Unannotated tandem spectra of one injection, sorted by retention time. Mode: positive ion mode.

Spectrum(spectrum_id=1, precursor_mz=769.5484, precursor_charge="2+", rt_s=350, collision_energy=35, peakList={133.0860: 100, 143.1304: 6, 143.9566: 6, 144.9064: 8, 145.8272: 7, 147.3331: 6, 147.3424: 15, 147.3528: 22, 147.3621: 21, 147.3725: 11, 147.3818: 7, 149.7238: 7, 162.7637: 8, 173.4592: 62, 177.1124: 57, 209.5422: 8, 221.1388: 25, 239.1507: 9, 243.1505: 13, 309.1926: 9, 341.3427: 19, 353.2180: 15, 385.3685: 15, 485.2946: 9, 505.8451: 9, 670.0729: 9, 708.0548: 10, 769.5531: 35, 905.9307: 9, 916.5607: 9, 1136.6925: 11, 1168.8508: 11, 1256.9056: 14})

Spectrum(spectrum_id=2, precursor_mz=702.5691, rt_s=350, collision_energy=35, peakList={85.1021: 17, 86.0971: 6, 87.0449: 21, 89.0606: 100, 103.0398: 7, 109.0128: 3, 111.1175: 4, 117.0920: 8, 125.0008: 4, 131.0715: 6, 133.0874: 91, 161.1187: 5, 162.0546: 4, 175.0980: 8, 177.1141: 46, 184.0754: 50, 185.0785: 6, 195.1255: 4, 221.1412: 14, 227.2031: 17, 239.1523: 5, 271.2660: 6, 283.1779: 7, 286.9243: 3, 309.1926: 8, 315.2932: 12, 348.0140: 3, 459.2848: 5, 503.3130: 33, 594.6517: 3, 641.4861: 4, 668.0767: 3, 685.5173: 44})

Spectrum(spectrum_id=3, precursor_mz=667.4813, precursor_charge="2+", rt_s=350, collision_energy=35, peakList={131.0703: 6, 133.0860: 100, 134.0894: 11, 173.4562: 47, 173.4657: 20, 175.0964: 6, 177.1124: 47, 178.1160: 9, 199.1255: 12, 221.1389: 20, 221.6405: 8, 265.1646: 6, 283.1758: 12, 313.3114: 18, 327.2011: 7, 339.2905: 18, 353.2186: 11, 357.3379: 7, 358.3401: 10, 493.3901: 12, 599.5021: 6, 615.4993: 9, 633.5110: 17, 659.4694: 10, 767.4666: 6, 785.4935: 6, 812.4949: 7, 829.5186: 8, 917.5717: 6, 921.6942: 11, 961.6001: 10, 965.7079: 6, 1009.7460: 8, 1097.7931: 11, 1141.8221: 10, 1185.8403: 7})

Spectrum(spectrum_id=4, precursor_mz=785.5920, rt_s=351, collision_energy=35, peakList={94.9285: 2, 95.0858: 3, 101.0905: 2, 109.1013: 5, 110.8555: 2, 110.8594: 2, 125.0806: 2, 240.8667: 3, 290.7522: 3, 465.3593: 4, 466.3603: 4, 487.3438: 3, 503.3371: 5, 524.1101: 3, 613.4839: 7, 686.0736: 3, 697.4805: 3, 705.3868: 4, 785.5934: 100})

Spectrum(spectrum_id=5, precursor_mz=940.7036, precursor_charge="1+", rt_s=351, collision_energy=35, peakList={95.0494: 2, 95.0856: 4, 109.1013: 6, 113.0822: 2, 313.2770: 3, 412.9615: 4, 531.4049: 4, 545.4684: 4, 547.4731: 5, 686.4663: 4, 852.6024: 5, 869.7131: 4, 940.6940: 100})

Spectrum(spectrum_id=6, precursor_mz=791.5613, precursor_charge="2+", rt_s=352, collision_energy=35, peakList={133.0860: 100, 134.0894: 8, 161.1173: 7, 173.4613: 43, 177.1124: 45, 199.1251: 17, 207.6388: 9, 221.1387: 32, 243.1521: 9, 251.6647: 7, 283.1758: 7, 309.1913: 11, 327.2018: 7, 341.3429: 15, 342.3453: 6, 353.2177: 8, 385.3690: 16, 774.5684: 17, 783.0480: 7, 783.5502: 14, 872.5441: 6, 916.5630: 7, 960.6039: 6, 1004.6239: 8, 1048.6494: 8, 1125.8260: 7, 1168.8452: 7, 1180.7303: 8, 1212.8778: 9, 1213.8832: 11, 1224.7583: 6, 1256.9037: 9, 1300.9298: 7, 1301.9387: 8, 1344.9707: 8, 1345.9675: 8})

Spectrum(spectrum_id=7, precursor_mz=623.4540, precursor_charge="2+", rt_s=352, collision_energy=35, peakList={117.0910: 11, 133.0860: 100, 147.3511: 11, 147.3616: 11, 147.3721: 6, 173.4599: 30, 175.0969: 7, 177.1124: 43, 199.1257: 11, 221.1389: 30, 239.1495: 7, 243.1519: 6, 265.1654: 9, 283.1758: 10, 313.3106: 14, 353.2184: 8, 357.3379: 16, 536.0042: 5, 589.4840: 19, 614.9395: 8, 679.4136: 6, 696.4408: 6, 740.4627: 8, 767.4655: 6, 784.4889: 11, 812.4963: 8, 828.5201: 9, 829.5124: 5, 872.5453: 5, 916.5741: 6, 920.6875: 5, 964.7154: 8, 965.7229: 5, 1008.7422: 6, 1009.7425: 7, 1196.3402: 6})

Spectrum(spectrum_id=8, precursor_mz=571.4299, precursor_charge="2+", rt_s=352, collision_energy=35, peakList={110.6312: 4, 117.0912: 8, 121.0475: 4, 133.0860: 100, 134.0898: 6, 139.8542: 5, 173.4545: 26, 173.4640: 42, 177.1124: 61, 199.1251: 9, 221.1387: 30, 222.5434: 5, 265.1653: 7, 294.2066: 6, 309.1921: 7, 327.2012: 7, 341.3423: 8, 353.2184: 11, 356.4019: 7, 371.2293: 7, 372.2328: 15, 397.2419: 7, 428.2640: 22, 547.3312: 7, 554.4360: 17, 591.3604: 7, 635.3873: 8, 652.4170: 9, 679.4130: 8, 696.4427: 7, 698.6171: 7, 740.4636: 11, 903.3911: 6, 904.6949: 7, 948.7203: 9, 968.8348: 6})

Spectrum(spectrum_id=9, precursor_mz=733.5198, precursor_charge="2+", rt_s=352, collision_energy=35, peakList={127.7216: 5, 131.5224: 5, 133.0860: 100, 134.0891: 7, 147.3418: 6, 147.3503: 11, 147.3609: 21, 147.3710: 10, 154.6692: 5, 173.4615: 48, 177.1124: 43, 184.5934: 6, 199.1260: 12, 202.5511: 6, 207.6668: 6, 221.1388: 21, 221.6409: 11, 313.3113: 11, 333.9033: 7, 357.3381: 7, 389.5587: 7, 441.2685: 8, 523.2407: 7, 950.5624: 7, 1185.8450: 9, 1229.8699: 7, 1414.9199: 10})

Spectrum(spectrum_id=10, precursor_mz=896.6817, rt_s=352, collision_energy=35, peakList={93.0700: 42, 95.0855: 38, 101.0795: 31, 109.1013: 60, 123.1171: 46, 133.1013: 44, 155.8868: 47, 181.1232: 50, 216.8074: 49, 261.2235: 52, 360.7358: 59, 396.9596: 58, 433.7302: 59, 479.3732: 68, 896.6685: 100})

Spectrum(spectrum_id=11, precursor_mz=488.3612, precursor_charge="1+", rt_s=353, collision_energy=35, peakList={68.0054: 44, 73.0284: 46, 89.0599: 100, 133.0861: 52, 139.1127: 43, 271.8151: 44, 278.0314: 50})

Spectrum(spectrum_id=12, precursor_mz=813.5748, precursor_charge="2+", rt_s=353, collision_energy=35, peakList={141.0905: 6, 147.4786: 5, 150.0777: 6, 161.1174: 8, 173.4576: 65, 173.4670: 13, 175.0972: 10, 177.1125: 58, 207.6392: 10, 221.1389: 28, 227.1278: 7, 234.2423: 7, 245.6505: 7, 268.6582: 7, 279.7074: 8, 295.1370: 8, 309.1913: 9, 327.2011: 9, 341.3423: 21, 342.3454: 11, 357.3645: 7, 377.8070: 9, 385.3683: 9, 397.2448: 9, 422.2615: 7, 483.3677: 13, 484.3716: 8, 498.3882: 11, 506.9092: 7, 805.0608: 15, 813.5859: 100, 1181.7324: 10, 1257.9001: 13, 1402.4252: 8, 1478.0338: 9})

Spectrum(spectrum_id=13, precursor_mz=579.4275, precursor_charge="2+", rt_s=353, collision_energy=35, peakList={111.1169: 4, 117.0911: 14, 124.0806: 7, 133.0861: 100, 134.3565: 5, 146.0940: 6, 166.5874: 5, 173.4573: 62, 173.4668: 15, 177.1124: 52, 179.4535: 5, 197.3472: 5, 199.1255: 24, 221.1386: 25, 224.4265: 6, 243.1521: 7, 253.9183: 6, 265.1652: 9, 283.1750: 9, 313.3114: 8, 353.2183: 8, 371.2314: 6, 397.2443: 11, 524.8735: 8, 652.4161: 12, 723.4376: 13, 784.4869: 9})

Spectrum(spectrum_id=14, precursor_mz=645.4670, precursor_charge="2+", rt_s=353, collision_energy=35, peakList={117.0912: 8, 133.0860: 100, 134.0896: 7, 147.3417: 6, 147.3522: 9, 147.3617: 17, 147.3714: 9, 147.3813: 6, 155.0993: 6, 155.9160: 6, 173.4563: 27, 173.4655: 13, 177.1125: 42, 178.1157: 6, 199.1255: 17, 221.1387: 23, 229.6524: 7, 243.1518: 11, 265.0096: 6, 265.1634: 6, 283.1760: 10, 309.1909: 6, 313.3105: 10, 357.3357: 7, 441.2683: 7, 459.2825: 10, 460.2834: 12, 628.4716: 9, 636.9572: 12, 728.7740: 6, 792.5001: 6, 828.5158: 7, 829.5247: 6, 916.5699: 7, 1052.7684: 11, 1096.7919: 10})

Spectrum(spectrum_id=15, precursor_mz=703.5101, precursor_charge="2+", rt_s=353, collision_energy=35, peakList={131.0705: 8, 133.0861: 100, 134.0899: 6, 146.0939: 6, 161.1178: 6, 173.4563: 34, 173.4657: 14, 175.0968: 7, 177.1124: 53, 184.0737: 24, 199.1256: 12, 221.1389: 29, 229.6523: 9, 243.1515: 7, 265.1654: 10, 283.1772: 6, 309.1912: 6, 341.3427: 13, 353.2178: 7, 385.3694: 8, 503.3083: 6, 686.5175: 6, 784.4825: 5, 828.5149: 6, 872.5434: 12, 916.5696: 7, 948.7239: 6, 960.5953: 7, 1004.6263: 6, 1036.7687: 5, 1080.7954: 9, 1081.8105: 6, 1124.8289: 7, 1168.8516: 6, 1169.8521: 7, 1212.8771: 5})

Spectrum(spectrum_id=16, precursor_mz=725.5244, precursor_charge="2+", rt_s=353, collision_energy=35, peakList={133.0861: 100, 134.0896: 6, 155.0992: 7, 173.4532: 12, 173.4626: 48, 177.1125: 53, 178.1158: 7, 199.1257: 13, 199.6282: 6, 221.1387: 18, 243.1522: 14, 251.6648: 7, 265.1649: 8, 273.6794: 6, 283.1756: 7, 309.1918: 12, 341.3429: 16, 353.2183: 6, 385.3692: 12, 397.2455: 6, 717.0110: 13, 717.5095: 12, 725.5194: 16, 855.5249: 5, 872.5421: 7, 916.5690: 9, 960.5992: 7, 992.7536: 7, 1080.7986: 10, 1124.8296: 7, 1125.8302: 7, 1168.8436: 6, 1169.8602: 10, 1212.8727: 11, 1213.8779: 6, 1256.9031: 9})

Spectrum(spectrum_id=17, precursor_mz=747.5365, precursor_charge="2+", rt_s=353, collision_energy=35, peakList={131.0705: 9, 133.0860: 100, 161.1177: 6, 173.4528: 6, 173.4620: 49, 175.0966: 7, 177.1125: 59, 184.0736: 25, 199.1261: 6, 221.1389: 34, 229.6520: 6, 243.1521: 8, 283.1764: 10, 309.1915: 11, 327.2016: 6, 341.3425: 15, 353.2171: 6, 385.3707: 11, 397.2459: 8, 441.2714: 9, 730.5448: 7, 739.0217: 7, 739.5233: 7, 828.5157: 9, 872.5414: 8, 916.5717: 10, 960.5880: 6, 992.7418: 6, 1049.6511: 6, 1080.8035: 6, 1092.6801: 6, 1125.8265: 6, 1168.8596: 6, 1169.8538: 7, 1212.8724: 11, 1301.9425: 7})

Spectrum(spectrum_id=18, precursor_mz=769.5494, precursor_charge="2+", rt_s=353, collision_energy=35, peakList={133.0860: 100, 134.0893: 7, 147.3325: 6, 147.3431: 8, 147.3521: 16, 147.3624: 11, 147.3813: 7, 155.0989: 6, 161.1174: 6, 173.4616: 37, 175.0965: 11, 177.1124: 49, 199.1252: 15, 207.6387: 6, 221.1386: 26, 240.7348: 6, 243.1514: 9, 265.1646: 10, 309.1914: 8, 327.2014: 8, 341.3440: 13, 353.2173: 8, 463.3427: 7, 467.3742: 10, 565.0850: 7, 602.5286: 6, 701.9153: 7, 761.0360: 18, 761.5362: 15, 767.7168: 7, 769.5526: 42, 828.5112: 6, 829.5236: 7, 994.1940: 7, 1125.8381: 6, 1168.8501: 8})

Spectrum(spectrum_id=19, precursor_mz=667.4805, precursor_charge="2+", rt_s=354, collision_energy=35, peakList={118.4823: 5, 119.6295: 5, 121.1145: 6, 131.0707: 6, 132.9037: 6, 133.0860: 100, 134.0895: 7, 143.9402: 6, 147.3194: 7, 147.3394: 8, 147.3487: 8, 147.3589: 29, 147.3687: 7, 147.3776: 7, 161.1177: 7, 164.9524: 6, 173.4574: 48, 177.1124: 58, 199.1258: 7, 200.6170: 6, 209.8584: 8, 221.1385: 14, 237.7984: 8, 291.5185: 8, 313.3109: 14, 350.0045: 9, 353.2193: 9, 357.3364: 9, 525.3558: 8, 530.8928: 8, 597.9020: 8, 659.4639: 11, 667.4759: 8, 763.2098: 9, 886.3059: 9, 916.5714: 12})

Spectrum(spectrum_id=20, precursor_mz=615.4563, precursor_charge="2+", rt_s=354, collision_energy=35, peakList={117.0910: 14, 123.7443: 7, 127.7456: 8, 129.7039: 7, 131.6827: 7, 133.0863: 100, 134.0888: 8, 135.0787: 8, 159.0325: 9, 173.4566: 83, 173.4658: 29, 177.1126: 68, 221.1394: 26, 341.3425: 16, 343.3554: 10, 353.2183: 16, 385.3689: 11, 416.2579: 19, 598.4627: 27, 606.9402: 17, 679.4146: 12, 805.0835: 12, 834.7130: 11, 948.7213: 17, 949.7224: 14, 992.7474: 15, 993.7472: 19})

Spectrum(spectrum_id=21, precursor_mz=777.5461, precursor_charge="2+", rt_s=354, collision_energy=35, peakList={131.3678: 7, 133.0860: 67, 144.2344: 6, 145.6245: 6, 147.5691: 6, 149.4435: 7, 155.0995: 6, 158.4610: 6, 160.0818: 7, 173.4531: 19, 173.4624: 100, 175.0968: 7, 177.1123: 31, 180.5173: 7, 221.1390: 26, 230.6694: 8, 239.9663: 7, 273.6715: 8, 277.2166: 13, 300.5150: 7, 313.3108: 12, 341.7797: 7, 357.3379: 11, 403.0404: 8, 446.0007: 8, 521.3492: 24, 589.4831: 14, 782.2543: 9, 978.1472: 8, 1136.6995: 10, 1185.8484: 10, 1337.9055: 9})

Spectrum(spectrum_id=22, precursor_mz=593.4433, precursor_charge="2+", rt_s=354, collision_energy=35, peakList={114.9275: 15, 117.0909: 24, 122.7711: 20, 130.0480: 17, 133.0860: 94, 134.0898: 21, 138.4107: 18, 138.6906: 17, 144.1550: 21, 146.8824: 20, 157.5770: 19, 161.4277: 17, 173.4553: 100, 173.4650: 89, 173.4914: 21, 177.1128: 43, 185.6521: 21, 215.3053: 22, 221.1392: 26, 248.9577: 22, 254.6259: 23, 330.3650: 24, 444.4519: 23, 585.9321: 34, 709.9493: 25, 826.4552: 26})

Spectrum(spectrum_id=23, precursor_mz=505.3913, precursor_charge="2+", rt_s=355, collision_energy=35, peakList={102.0676: 16, 117.0914: 13, 133.0860: 100, 147.3166: 10, 147.3454: 15, 147.3560: 30, 147.3646: 16, 147.3752: 18, 147.3847: 13, 173.4603: 80, 175.0968: 12, 177.1123: 77, 195.3945: 11, 199.1258: 27, 199.6274: 10, 211.2337: 11, 221.1385: 35, 221.6400: 14, 237.9517: 10, 261.3734: 10, 341.3422: 14, 353.2174: 12, 362.2249: 28, 362.7243: 18, 394.9044: 11, 495.1497: 12, 503.3093: 20, 547.3340: 18, 548.2421: 12, 572.5405: 10, 591.3587: 19, 608.3900: 12, 690.9229: 11, 749.6628: 12, 803.7566: 11, 807.8363: 11})

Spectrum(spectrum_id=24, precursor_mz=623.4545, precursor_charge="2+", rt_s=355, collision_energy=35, peakList={117.0911: 15, 133.0860: 100, 173.4551: 37, 173.4648: 37, 177.1124: 43, 190.0287: 5, 199.1256: 17, 207.0408: 6, 207.6387: 7, 221.1388: 25, 243.1520: 9, 265.1661: 7, 283.1758: 6, 309.1924: 8, 313.3103: 14, 313.3304: 6, 353.2176: 9, 357.3366: 7, 397.2446: 6, 589.4830: 15, 591.3580: 5, 614.9488: 6, 623.4503: 6, 723.4362: 6, 784.4879: 8, 811.4901: 6, 821.9459: 6, 828.5191: 7, 872.5405: 6, 877.6651: 6, 899.5506: 6, 921.6837: 8, 968.0765: 6, 1008.7457: 10, 1052.7623: 7, 1053.2795: 6})

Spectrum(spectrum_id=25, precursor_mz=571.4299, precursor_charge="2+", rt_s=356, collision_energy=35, peakList={117.0911: 13, 131.0703: 5, 133.0860: 100, 134.0895: 9, 173.4567: 32, 173.4658: 10, 177.1124: 46, 178.1164: 4, 199.1255: 10, 221.1387: 20, 239.1496: 7, 309.1903: 6, 341.3414: 7, 353.2180: 9, 356.3864: 4, 357.0815: 4, 364.1319: 4, 371.2287: 11, 372.2334: 6, 384.9961: 4, 428.2632: 8, 530.9261: 4, 554.4344: 15, 562.9153: 6, 591.3596: 6, 636.3858: 5, 652.4081: 5, 696.4402: 7, 721.6981: 5, 740.4644: 7, 784.4904: 5, 793.9542: 4, 860.6635: 5, 861.6709: 6, 949.7168: 5, 992.7410: 5})

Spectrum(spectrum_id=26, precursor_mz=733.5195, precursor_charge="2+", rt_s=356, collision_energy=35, peakList={131.0702: 5, 133.0860: 100, 173.4539: 11, 173.4631: 35, 177.1124: 53, 199.1255: 18, 207.6383: 6, 219.1232: 6, 221.1387: 27, 243.1520: 13, 265.1653: 9, 283.1754: 10, 309.1921: 9, 313.3107: 16, 314.3147: 6, 341.7774: 5, 357.3371: 15, 716.5263: 7, 725.0040: 8, 725.5043: 6, 872.5407: 8, 916.5704: 7, 1004.6239: 8, 1048.6387: 6, 1052.7688: 7, 1053.7725: 7, 1096.7959: 9, 1137.6921: 5, 1139.6763: 5, 1140.8241: 8, 1141.8239: 6, 1184.8434: 8, 1228.8704: 8, 1229.8717: 11, 1273.9032: 5, 1317.9283: 6})

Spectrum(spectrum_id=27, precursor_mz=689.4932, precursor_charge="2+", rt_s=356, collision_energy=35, peakList={133.0860: 15, 173.4586: 21, 177.1122: 6, 184.0737: 100, 185.0771: 9, 221.1386: 3})

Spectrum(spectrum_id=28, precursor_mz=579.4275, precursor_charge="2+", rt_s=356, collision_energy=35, peakList={111.1168: 6, 117.0910: 14, 124.0809: 6, 133.0860: 100, 134.0895: 6, 155.0991: 5, 172.8546: 5, 173.4585: 64, 177.1124: 53, 177.6130: 5, 199.1255: 15, 221.1388: 23, 230.1806: 5, 265.1650: 12, 283.1753: 9, 313.3106: 8, 353.2178: 9, 357.3375: 12, 397.2452: 8, 450.2757: 9, 450.7796: 6, 562.2443: 6, 591.3607: 7, 626.9140: 6, 635.3897: 10, 652.4125: 6, 679.4141: 10, 696.4395: 8, 723.4370: 11, 740.4628: 7, 743.4403: 5, 828.5181: 9, 921.6973: 7, 964.7124: 8, 965.7224: 5, 1008.7442: 7})

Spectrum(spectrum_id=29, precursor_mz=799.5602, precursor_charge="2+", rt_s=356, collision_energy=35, peakList={133.0860: 100, 147.3352: 8, 147.3434: 16, 147.3543: 35, 147.3643: 22, 147.3741: 12, 147.3846: 11, 147.4113: 10, 151.7093: 8, 173.4603: 92, 175.0969: 11, 176.1406: 11, 177.1124: 48, 206.5462: 12, 221.1383: 34, 243.1510: 11, 251.6653: 13, 265.1653: 10, 309.1913: 18, 313.3114: 17, 468.3770: 17, 502.7611: 14, 517.3513: 13, 543.3317: 16, 611.4665: 22, 641.5744: 13, 675.1292: 13, 711.4839: 15, 791.0422: 17, 938.8981: 15, 1008.7474: 15, 1184.8517: 16, 1416.4689: 13, 1422.3998: 14})

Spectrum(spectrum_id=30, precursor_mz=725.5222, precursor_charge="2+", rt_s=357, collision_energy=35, peakList={131.0704: 5, 132.7617: 5, 133.0860: 100, 138.1899: 4, 142.4345: 4, 146.2156: 4, 147.7867: 4, 172.6474: 5, 173.4563: 51, 173.4660: 23, 177.1123: 49, 192.0455: 6, 207.6391: 5, 216.3750: 6, 221.1386: 18, 239.3093: 5, 251.6646: 9, 265.3533: 5, 284.8557: 5, 303.8137: 5, 309.1908: 8, 341.3420: 13, 353.2182: 11, 385.3703: 8, 563.9739: 6, 689.0430: 6, 717.0065: 12, 725.5195: 10, 740.4704: 9, 828.5095: 9, 829.3464: 6, 872.5447: 7, 916.5640: 9, 1004.6168: 7})

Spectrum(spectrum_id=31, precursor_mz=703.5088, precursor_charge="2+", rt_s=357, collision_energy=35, peakList={131.0704: 9, 133.0860: 98, 134.0892: 10, 173.4615: 100, 175.0973: 9, 177.1124: 54, 178.1162: 9, 184.0737: 38, 199.1257: 15, 221.1389: 54, 243.1513: 11, 251.6642: 10, 283.1750: 11, 309.1916: 11, 339.1599: 8, 341.3418: 16, 353.2171: 11, 385.3700: 11, 397.2448: 13, 422.3038: 8, 485.2969: 12, 686.5162: 17, 695.4995: 18, 700.2783: 8, 767.4624: 12, 828.5129: 9, 872.5522: 9, 1036.7771: 10, 1049.6418: 15, 1080.7925: 16, 1081.8010: 13, 1092.6758: 10, 1125.8220: 10, 1169.8534: 13, 1256.9083: 11, 1404.6123: 9})

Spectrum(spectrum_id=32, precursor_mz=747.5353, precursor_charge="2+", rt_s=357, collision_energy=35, peakList={131.0705: 4, 133.0860: 100, 134.0895: 8, 135.6097: 4, 161.1174: 5, 173.4618: 64, 175.0972: 5, 177.1125: 36, 177.7076: 4, 184.0735: 5, 190.5621: 4, 201.7401: 5, 221.1389: 18, 246.5216: 5, 261.0574: 5, 265.1651: 12, 281.2403: 5, 293.4813: 5, 309.1927: 8, 341.3437: 10, 353.2171: 8, 355.7950: 4, 381.0001: 5, 385.3690: 9, 432.0721: 5, 594.9918: 6, 739.5258: 9, 899.5437: 6, 943.5684: 5, 1125.8221: 7, 1168.8522: 7, 1212.8795: 9, 1247.8716: 6, 1256.9056: 7, 1257.9144: 7, 1477.2793: 6})

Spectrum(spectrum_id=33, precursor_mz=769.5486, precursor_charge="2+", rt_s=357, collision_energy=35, peakList={133.0860: 100, 147.3341: 8, 147.3440: 8, 147.3536: 17, 147.3644: 16, 147.3738: 9, 161.1182: 7, 173.4580: 40, 175.0969: 12, 177.1125: 46, 199.1251: 13, 221.1388: 24, 239.5979: 6, 257.8254: 7, 265.1656: 9, 300.8130: 6, 309.1920: 6, 341.3427: 16, 355.7937: 9, 385.3674: 8, 476.4256: 6, 498.0468: 6, 547.4741: 9, 769.5554: 34, 916.5648: 7, 960.5929: 9, 1004.6233: 7, 1048.6361: 7, 1125.8280: 10, 1136.7006: 8, 1168.8451: 12, 1213.8813: 10, 1256.9076: 10, 1257.9049: 11, 1300.9305: 8, 1347.8557: 7})

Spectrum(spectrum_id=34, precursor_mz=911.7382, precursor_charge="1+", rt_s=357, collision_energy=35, peakList={93.0698: 29, 95.0856: 49, 100.1378: 25, 109.1012: 100, 119.0857: 44, 121.1012: 57, 133.1013: 35, 225.1265: 35, 237.1890: 33, 264.0799: 42, 273.2307: 35, 331.3879: 39, 389.9243: 41, 463.3432: 78, 467.3747: 83, 491.3758: 47, 493.2782: 39, 503.3720: 56, 547.4737: 96})

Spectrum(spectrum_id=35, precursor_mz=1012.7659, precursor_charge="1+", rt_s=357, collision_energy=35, peakList={110.9411: 57, 173.0604: 78, 213.9452: 76, 218.1541: 80, 573.2615: 84, 604.3510: 85, 622.0190: 80, 817.6694: 98, 827.5186: 100})

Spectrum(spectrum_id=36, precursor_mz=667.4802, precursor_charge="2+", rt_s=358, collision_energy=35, peakList={118.0507: 5, 126.5871: 5, 131.0704: 8, 133.0860: 100, 142.6003: 5, 159.4798: 5, 167.3659: 6, 170.1264: 5, 173.4547: 28, 173.4640: 47, 177.1124: 58, 199.1257: 16, 204.3049: 6, 213.2181: 6, 221.1386: 27, 270.9057: 6, 309.1922: 9, 313.3113: 16, 340.2186: 7, 353.2193: 15, 357.3380: 9, 506.0583: 6, 520.7567: 7, 538.3272: 8, 546.8422: 9, 547.8218: 7, 639.3658: 8, 659.4723: 8, 667.4782: 10, 695.1238: 7, 828.5181: 10, 829.5115: 8, 872.5403: 10, 964.7089: 10})

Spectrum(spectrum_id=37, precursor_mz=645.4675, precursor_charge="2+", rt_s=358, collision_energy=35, peakList={117.0912: 10, 121.6842: 4, 133.0860: 100, 134.0893: 12, 135.0912: 4, 152.1154: 5, 155.9986: 6, 173.4573: 80, 173.4666: 14, 175.0967: 7, 177.1123: 39, 178.1157: 8, 196.5443: 6, 199.1253: 17, 221.1385: 14, 222.1422: 7, 227.5564: 6, 239.1497: 9, 251.6656: 9, 255.8622: 6, 260.9262: 6, 283.1746: 12, 313.3113: 14, 314.3138: 7, 353.2180: 7, 357.3362: 9, 439.6714: 5, 483.3979: 9, 568.0096: 6, 577.5113: 11, 648.6362: 7, 712.7072: 7, 961.5989: 9, 1053.7762: 11, 1057.1016: 7, 1097.8031: 9})

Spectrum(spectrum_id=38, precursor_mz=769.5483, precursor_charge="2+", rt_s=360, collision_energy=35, peakList={133.0860: 100, 134.0900: 8, 173.4540: 19, 173.4629: 73, 177.1124: 61, 199.1252: 10, 207.6376: 9, 221.1385: 26, 229.6514: 8, 243.1521: 10, 265.1660: 7, 283.1755: 10, 309.1907: 12, 327.2029: 10, 341.3418: 23, 353.2177: 9, 385.3691: 13, 429.5177: 8, 437.9849: 7, 447.1606: 7, 463.3434: 8, 467.3752: 9, 503.0531: 9, 563.5010: 7, 602.5269: 9, 756.0787: 7, 761.0373: 7, 761.5360: 15, 769.5512: 46, 960.5939: 11, 1004.6191: 12, 1048.6512: 12, 1081.8071: 11, 1125.8276: 10, 1345.9602: 12, 1447.5320: 9})

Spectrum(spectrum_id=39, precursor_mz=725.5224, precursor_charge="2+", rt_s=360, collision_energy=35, peakList={131.0704: 10, 133.0861: 100, 155.0993: 7, 173.4533: 21, 173.4628: 89, 177.1124: 50, 199.1254: 12, 208.2059: 7, 219.1232: 7, 221.1386: 32, 229.6521: 9, 265.1649: 10, 309.1920: 13, 341.3429: 18, 353.2181: 9, 385.3691: 15, 502.4175: 7, 512.8377: 7, 717.0124: 9, 717.5115: 12, 725.5236: 17, 784.4921: 10, 813.8688: 7, 897.3313: 8, 899.5505: 8, 916.5737: 8, 960.5930: 14, 968.2540: 8, 1000.4670: 8, 1004.6179: 10, 1036.7719: 10, 1169.8561: 8, 1212.8768: 10, 1257.9094: 17, 1261.9480: 11, 1437.1812: 8})

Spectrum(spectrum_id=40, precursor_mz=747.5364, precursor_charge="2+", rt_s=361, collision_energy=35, peakList={131.0703: 5, 133.0860: 100, 155.0993: 8, 161.1176: 6, 173.4606: 78, 175.0970: 12, 177.1125: 54, 184.0738: 9, 199.1257: 15, 221.1389: 37, 229.6512: 7, 243.1522: 8, 251.6650: 6, 265.1653: 7, 283.1765: 8, 309.1910: 10, 341.3436: 15, 353.2186: 12, 385.3701: 15, 397.2464: 5, 512.0525: 6, 730.5437: 11, 739.0231: 13, 739.5235: 13, 872.5394: 9, 900.7733: 5, 903.9399: 5, 916.5637: 7, 1004.6104: 6, 1048.6506: 9, 1125.8378: 6, 1212.8867: 7, 1256.9082: 7, 1301.9238: 6, 1375.8954: 5, 1470.7140: 5})

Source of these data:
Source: Homo sapiens
Instrument: Obitrap ID-X Tribrid
Clinical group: deceased body donor
Method: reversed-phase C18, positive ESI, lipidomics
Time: 2-10 days (fresh, pre-placement)
Material: tibial bone
Decomposition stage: Fresh
Title: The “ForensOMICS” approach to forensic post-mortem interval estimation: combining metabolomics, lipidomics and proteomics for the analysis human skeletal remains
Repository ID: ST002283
